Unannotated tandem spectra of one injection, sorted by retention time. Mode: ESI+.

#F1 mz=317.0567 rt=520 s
301.0328|4
302.0418|100
303.0455|15

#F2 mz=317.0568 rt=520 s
301.0346|4
302.0424|100
303.0454|17

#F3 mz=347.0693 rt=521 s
123.0462|16
149.0228|44
153.0198|100
154.0217|11
167.0465|7
195.0324|12
231.0645|68
232.0605|13
259.0626|80
260.0619|21
261.0783|7
269.0472|6
287.0588|30
288.0562|6

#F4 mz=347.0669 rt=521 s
123.0449|20
149.0235|44
153.0183|100
154.0209|12
167.0390|5
195.0282|9
203.0343|9
231.0662|51
241.0598|6
259.0619|71
260.0641|12
287.0551|25
288.0614|7
305.0640|6

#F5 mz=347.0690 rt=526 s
123.0434|11
149.0255|26
153.0191|53
167.0316|6
195.0249|12
231.0634|48
232.0626|8
259.0611|52
260.0634|9
287.0555|25
288.0558|6
317.0416|9
332.0536|100
333.0573|17

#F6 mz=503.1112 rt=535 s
109.0255|9
147.0410|11
255.0657|100
255.1408|6
256.0724|21
395.0966|5

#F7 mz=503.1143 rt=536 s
147.0403|10
244.1698|5
255.0656|100
256.0728|20
395.0876|5
395.1324|5
503.1106|7

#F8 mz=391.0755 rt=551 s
119.0151|26
121.0082|4
149.0240|6
153.0157|11
166.9439|4
199.0719|17
200.0783|5
227.0701|100
228.0782|13
255.0650|58
255.1460|5
256.0655|7
327.0784|9

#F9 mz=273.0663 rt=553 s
91.0540|9
103.0531|5
149.0233|43
153.0183|66
154.0213|5
199.0751|100
200.0777|14
227.0695|14
255.0656|6
271.0588|34

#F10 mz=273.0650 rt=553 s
91.0545|8
149.0233|43
153.0184|58
154.0206|5
199.0752|100
200.0789|12
227.0705|17
255.0659|6
271.0602|24

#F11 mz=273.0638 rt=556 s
91.0543|9
103.0534|4
149.0230|41
150.0268|4
153.0185|60
154.0216|5
199.0756|100
200.0780|12
227.0700|18
255.0635|6
271.0601|10

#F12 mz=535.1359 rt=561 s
85.0253|5
109.0270|5
127.0350|5
135.0853|8
153.0184|36
287.0918|100
288.0919|22
289.2450|6
297.1335|5
401.0625|5

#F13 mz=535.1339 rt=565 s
69.0333|6
85.0264|8
105.0158|8
109.0278|7
127.0401|18
127.1009|5
145.0511|7
147.0433|5
159.0319|9
167.0341|100
168.0389|11
231.0479|7
287.0898|99
288.1051|9

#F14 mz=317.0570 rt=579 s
153.0170|14
177.0518|11
229.0571|11
256.9935|14
257.0490|20
274.0564|33
285.0391|39
287.0646|15
295.9143|10
302.0434|100
303.0448|11
304.0524|11

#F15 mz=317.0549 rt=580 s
139.0366|8
151.0343|12
153.0181|41
154.0248|5
229.0533|7
257.0422|13
271.1569|7
274.0479|18
275.0549|6
285.0423|18
286.0414|10
301.0243|6
302.0412|100
303.0412|15

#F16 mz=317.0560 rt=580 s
121.0254|5
151.0396|6
153.0174|15
201.0529|4
202.0712|5
228.0414|4
245.0499|7
246.0521|5
257.0397|15
258.0437|4
274.0496|23
285.0393|17
302.0435|100
303.0431|22

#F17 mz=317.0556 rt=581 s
151.0415|4
153.0181|11
229.0472|8
246.0503|5
257.0434|6
273.0412|5
274.0454|18
285.0372|15
302.0424|100
303.0466|17

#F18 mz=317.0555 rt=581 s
121.0267|4
153.0187|14
165.0193|5
229.0495|9
246.0546|4
257.0482|9
273.0421|5
274.0469|17
285.0398|13
302.0424|100
303.0458|16

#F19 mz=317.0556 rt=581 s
153.0193|18
165.0147|5
229.0447|7
257.0416|10
274.0457|25
275.0511|5
285.0400|14
286.0449|4
302.0405|100
303.0495|18

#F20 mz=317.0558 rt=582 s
153.0172|14
165.0184|4
229.0509|5
257.0436|6
274.0459|19
285.0407|12
302.0411|100
303.0488|11

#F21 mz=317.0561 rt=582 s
153.0185|12
229.0517|4
246.0511|5
257.0451|6
274.0496|11
285.0435|13
302.0413|100
303.0446|15

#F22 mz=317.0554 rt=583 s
153.0202|15
165.0155|5
229.0470|6
246.0515|4
257.0439|9
273.0406|7
274.0469|18
285.0383|17
302.0424|100
303.0438|17

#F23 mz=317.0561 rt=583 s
153.0185|15
165.0178|5
246.0520|4
257.0436|9
273.0453|6
274.0478|17
285.0370|13
302.0413|100
303.0444|16

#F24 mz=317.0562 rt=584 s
151.0391|4
153.0187|14
229.0479|9
246.0491|5
257.0446|8
273.0371|6
274.0460|19
285.0371|16
302.0412|100
303.0461|14

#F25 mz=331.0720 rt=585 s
107.0493|12
149.0218|55
151.0365|10
153.0188|72
154.0360|7
167.0394|6
195.0271|7
215.0690|73
216.0769|7
243.0642|100
244.0691|18
271.0586|30
287.0542|6
289.0766|8

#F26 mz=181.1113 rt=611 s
67.0540|23
79.0527|35
81.0702|27
91.0526|31
93.0699|81
95.0872|22
105.0702|24
107.0860|100
119.0872|23
121.0655|24
121.1008|55
135.1165|69
145.0982|24
163.1132|26

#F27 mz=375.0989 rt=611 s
71.0491|18
149.0251|5
153.0163|100
154.0238|8
181.1196|5
195.0319|9
231.0719|12
259.0604|31
260.0663|9
287.0558|27
305.0648|11

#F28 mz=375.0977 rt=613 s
71.0505|11
149.0255|9
153.0191|100
154.0193|7
195.0277|6
231.0649|12
259.0616|30
287.0540|22
305.0717|8

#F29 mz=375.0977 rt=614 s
71.0491|17
149.0240|11
153.0179|100
154.0193|8
195.0301|8
231.0641|15
259.0595|39
260.0614|6
287.0541|26
288.0572|4
305.0705|14

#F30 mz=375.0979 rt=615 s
71.0479|20
149.0212|9
153.0180|100
154.0200|7
195.0292|8
231.0624|9
259.0611|33
260.0622|8
287.0522|26
305.0659|11

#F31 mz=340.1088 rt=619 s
145.1504|4
177.0179|4
191.0369|100
192.0405|11
193.0486|6
219.0295|5
295.0959|49
296.1031|11

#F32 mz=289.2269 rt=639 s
67.0545|42
69.0696|100
81.0692|84
83.0853|86
95.0853|85
97.0998|58
105.0687|27
109.1017|51
121.1032|30
133.1023|52
135.1167|29
147.1166|33
151.1476|32
217.1937|39

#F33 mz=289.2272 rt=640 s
67.0544|34
69.0686|100
81.0689|79
83.0860|68
95.0854|86
97.1017|83
109.1003|44
111.1163|34
119.0860|34
121.1019|33
133.0994|47
147.1168|43
161.1306|36
217.1937|45

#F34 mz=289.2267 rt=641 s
69.0698|93
81.0705|79
83.0856|83
95.0859|100
97.1015|95
105.0694|33
109.1003|71
119.0842|53
121.1005|49
133.1006|50
135.1162|40
147.1174|50
161.1321|43
217.1940|56

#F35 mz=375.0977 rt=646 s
71.0483|22
123.0446|6
149.0258|24
153.0181|70
154.0217|8
195.0317|14
231.0616|27
259.0587|100
260.0629|10
273.0650|6
273.1236|5
287.0552|38
288.0558|7
305.0597|20

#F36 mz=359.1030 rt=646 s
87.0427|6
149.0233|13
153.0194|54
199.0785|20
227.0703|100
228.0672|14
255.0652|28
256.0679|13
273.0707|39
274.0831|5
320.0685|6

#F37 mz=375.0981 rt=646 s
71.0486|24
123.0453|7
149.0232|36
153.0191|98
154.0223|8
195.0290|15
203.0341|6
231.0656|38
259.0605|100
260.0661|16
287.0532|47
288.0623|5
305.0631|19
306.0649|5

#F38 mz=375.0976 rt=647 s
71.0492|23
123.0440|6
149.0233|27
153.0177|92
154.0231|7
195.0305|13
203.0339|4
231.0658|33
232.0670|6
259.0595|100
260.0623|18
287.0546|51
288.0583|9
305.0647|18

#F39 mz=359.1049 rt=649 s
87.0459|7
91.0537|6
149.0240|16
153.0196|33
154.0186|8
183.0984|6
199.0734|27
200.0818|4
227.0698|100
228.0723|9
255.0672|41
255.1514|4
256.0637|12
273.0725|34

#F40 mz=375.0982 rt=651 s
71.0489|25
123.0448|8
149.0227|32
153.0182|99
154.0212|8
195.0294|12
203.0336|6
231.0639|36
232.0660|6
259.0602|100
260.0630|15
287.0529|52
288.0555|6
305.0649|19

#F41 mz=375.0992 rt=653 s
71.0482|21
123.0429|5
149.0238|25
153.0187|89
154.0220|7
195.0278|10
203.0333|5
231.0660|34
232.0678|4
259.0599|100
260.0650|13
287.0544|44
288.0556|8
305.0647|14

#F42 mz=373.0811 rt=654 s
71.0487|20
123.0430|7
149.0235|25
153.0189|72
195.0285|9
203.0343|6
231.0664|37
259.0594|100
260.0618|9
287.0543|47
305.0687|17

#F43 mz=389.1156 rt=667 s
57.0703|11
83.0475|23
85.0662|37
149.0242|6
153.0168|100
154.0211|11
195.0281|11
231.0694|10
232.0637|6
259.0598|40
260.0636|11
287.0552|22
288.0613|12
305.0602|17

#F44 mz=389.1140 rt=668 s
57.0709|15
83.0483|22
85.0639|34
149.0253|9
153.0190|100
154.0218|10
195.0293|23
231.0672|12
245.1174|7
259.0598|61
260.0687|10
287.0539|32
288.0584|9
305.0606|19

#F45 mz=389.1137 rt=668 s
57.0759|5
83.0491|31
85.0638|33
149.0238|8
153.0171|100
154.0201|6
195.0294|7
231.0656|18
232.0782|7
259.0593|30
260.0561|8
287.0534|25
288.0527|6
305.0644|14

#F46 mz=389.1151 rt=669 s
57.0727|8
83.0488|47
84.0545|8
85.0640|47
135.0394|6
149.0235|11
153.0190|100
154.0218|12
195.0283|8
231.0673|15
259.0580|39
260.0626|11
287.0604|32
305.0706|20

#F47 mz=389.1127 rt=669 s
57.0705|6
83.0488|49
84.0544|12
85.0649|38
135.0509|6
151.0447|6
153.0179|100
195.0296|19
231.0650|12
259.0560|38
260.0624|7
287.0548|34
288.0472|5
305.0661|15

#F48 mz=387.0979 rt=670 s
83.0485|100
84.0524|7
85.0654|19
123.0539|5
149.0242|7
153.0168|86
179.0329|6
195.0270|10
231.0768|17
259.0615|30
287.0535|23
305.0616|7

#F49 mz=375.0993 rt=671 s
71.0474|7
137.0652|8
149.0222|22
153.0188|100
154.0200|10
195.0319|9
245.0824|36
259.0577|24
260.0556|10
273.0763|76
274.0831|9
301.0688|33
302.0684|8
319.0816|11

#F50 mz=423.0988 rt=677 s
91.0543|100
92.0569|10
123.0459|9
149.0247|11
153.0181|91
154.0204|16
179.0294|11
195.0294|23
231.0607|10
259.0605|62
260.0778|9
287.0559|30
288.0540|11
305.0681|28

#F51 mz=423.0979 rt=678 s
91.0539|100
92.0582|6
123.0438|4
149.0208|8
153.0177|84
154.0186|10
195.0289|18
231.0640|8
259.0576|41
260.0581|6
287.0564|25
288.0614|5
305.0655|22
306.0659|7

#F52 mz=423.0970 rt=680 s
91.0540|100
92.0580|8
123.0458|5
149.0230|5
153.0179|91
154.0221|7
195.0290|16
231.0633|7
259.0600|42
260.0632|8
287.0555|29
305.0643|23

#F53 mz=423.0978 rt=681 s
91.0539|100
92.0576|7
123.0450|5
149.0222|7
153.0186|89
154.0209|9
195.0293|11
231.0619|8
259.0590|48
260.0616|7
287.0533|25
288.0570|5
305.0641|22
306.0690|5

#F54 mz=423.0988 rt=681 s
91.0540|100
92.0584|6
123.0432|6
149.0221|7
153.0183|94
154.0213|7
195.0280|18
231.0655|10
259.0586|43
260.0621|7
287.0544|23
288.0514|5
305.0667|21
306.0640|4

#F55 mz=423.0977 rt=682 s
91.0544|100
92.0579|8
149.0227|8
153.0184|85
154.0203|8
195.0288|14
231.0666|10
259.0582|43
260.0616|5
287.0527|32
288.0609|5
305.0643|25

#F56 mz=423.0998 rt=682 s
91.0540|100
92.0563|8
123.0427|6
149.0220|8
153.0187|90
154.0225|5
195.0301|18
231.0676|6
259.0602|37
260.0659|6
287.0539|25
288.0532|4
305.0648|21
306.0695|5

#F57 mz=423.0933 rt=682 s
91.0541|100
92.0593|8
149.0223|6
153.0190|84
154.0225|6
195.0275|15
231.0652|6
259.0589|35
260.0692|5
287.0551|28
288.0568|4
305.0667|22

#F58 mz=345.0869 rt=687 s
287.0523|9
315.0539|18
316.0583|4
329.0673|7
330.0736|100
330.1629|8
331.0763|16
332.0795|4

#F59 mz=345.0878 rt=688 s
287.0559|7
315.0490|15
330.0726|100
331.0753|22

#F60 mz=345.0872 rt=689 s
287.0533|6
315.0486|19
329.0652|5
330.0726|100
331.0778|20

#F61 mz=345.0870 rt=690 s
287.0532|5
315.0490|15
330.0721|100
331.0769|17

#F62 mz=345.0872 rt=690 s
287.0550|5
315.0491|15
330.0728|100
331.0768|19

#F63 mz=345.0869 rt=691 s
287.0550|6
315.0493|15
330.0726|100
331.0766|16

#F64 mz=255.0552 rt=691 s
67.0569|49
103.0525|39
109.1134|36
153.0198|100
209.0591|54

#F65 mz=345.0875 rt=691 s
287.0526|6
315.0511|16
330.0724|100
331.0762|16

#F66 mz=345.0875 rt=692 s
287.0559|6
315.0521|15
330.0729|100
331.0770|16

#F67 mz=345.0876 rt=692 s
287.0551|7
315.0486|15
329.0645|4
330.0731|100
331.0761|17

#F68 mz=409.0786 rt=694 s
105.0331|100
106.0372|5
153.0156|11
259.0579|12
287.0623|7

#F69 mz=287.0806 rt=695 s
119.0505|11
147.0446|57
167.0328|100
168.0389|10

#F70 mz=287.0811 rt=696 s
119.0486|12
147.0446|55
148.0481|6
167.0338|100
168.0367|7

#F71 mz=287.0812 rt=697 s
119.0495|10
147.0443|57
148.0469|5
167.0342|100
168.0371|8

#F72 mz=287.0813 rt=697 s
119.0490|10
147.0439|55
148.0471|6
167.0340|100
168.0379|7

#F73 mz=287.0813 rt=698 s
119.0490|10
147.0440|56
148.0467|5
167.0338|100
168.0372|8

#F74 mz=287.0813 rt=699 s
119.0490|9
147.0440|54
148.0470|5
167.0339|100
168.0374|7

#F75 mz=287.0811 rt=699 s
119.0491|9
147.0439|54
148.0468|4
167.0339|100
168.0374|8

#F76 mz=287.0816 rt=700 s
119.0492|8
147.0439|54
148.0473|5
167.0339|100
168.0370|8

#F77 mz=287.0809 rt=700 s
119.0491|9
147.0440|53
167.0339|100
168.0369|7

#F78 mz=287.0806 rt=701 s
119.0485|10
147.0439|54
148.0463|5
167.0338|100
168.0376|7

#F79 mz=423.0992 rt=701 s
91.0551|100
92.0561|7
123.0452|8
149.0226|20
153.0187|33
167.0357|7
195.0266|9
231.0673|10
259.0605|90
260.0668|22
287.0527|40
288.0591|8
305.0644|27
306.0766|7

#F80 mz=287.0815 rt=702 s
119.0489|9
147.0438|55
148.0475|4
167.0337|100
168.0367|7
285.0749|6

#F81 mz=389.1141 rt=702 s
57.0700|18
85.0645|47
123.0447|9
149.0231|27
153.0176|98
154.0218|7
195.0300|16
231.0639|37
259.0602|100
260.0604|14
287.0556|49
288.0602|19
305.0629|27
306.0613|6

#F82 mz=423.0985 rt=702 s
91.0540|100
92.0600|5
123.0448|4
149.0237|9
153.0182|40
195.0266|10
231.0665|16
259.0602|72
260.0629|14
287.0553|36
288.0592|7
305.0698|24
306.0599|5

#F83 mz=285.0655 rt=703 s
119.0488|10
147.0443|57
153.0182|5
167.0343|100
242.0578|5
270.0516|10

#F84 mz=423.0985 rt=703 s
91.0541|100
92.0574|6
123.0440|6
149.0237|14
153.0181|42
195.0252|13
231.0639|14
259.0602|68
260.0636|10
287.0540|39
288.0568|7
305.0673|28

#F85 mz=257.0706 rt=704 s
103.0544|17
131.0494|54
151.0371|4
153.0179|100
154.0221|8
255.0670|6

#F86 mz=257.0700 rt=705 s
103.0539|17
131.0493|43
132.0527|5
153.0185|100
154.0216|7

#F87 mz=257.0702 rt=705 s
103.0539|15
131.0489|45
153.0180|100
154.0220|7

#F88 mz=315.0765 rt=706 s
103.0519|7
149.0236|21
153.0180|100
154.0234|8
199.0742|37
200.0773|4
227.0712|90
228.0733|7
255.0648|45
256.0713|6
273.0756|10

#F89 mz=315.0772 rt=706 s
103.0556|9
149.0227|19
153.0194|100
154.0231|13
199.0770|42
227.0687|67
228.0758|7
255.0638|42
256.0710|6
273.0771|10

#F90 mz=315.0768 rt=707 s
91.0534|6
103.0540|6
149.0244|20
153.0195|100
154.0220|5
199.0748|38
200.0808|7
227.0709|56
228.0732|7
255.0642|33
256.0705|6
273.0748|10

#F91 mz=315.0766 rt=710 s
103.0537|5
145.0263|7
149.0249|15
153.0186|100
154.0224|7
167.0338|22
177.0527|20
199.0753|33
200.0773|6
227.0716|53
228.0703|9
255.0640|35
256.0667|5
273.0796|5

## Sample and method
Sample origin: Glycocystis beckeri
MS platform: micrOTOF-Q II
Run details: phylogenetic clade: ag; material: leaf extract; setting: southwestern temperate
Project: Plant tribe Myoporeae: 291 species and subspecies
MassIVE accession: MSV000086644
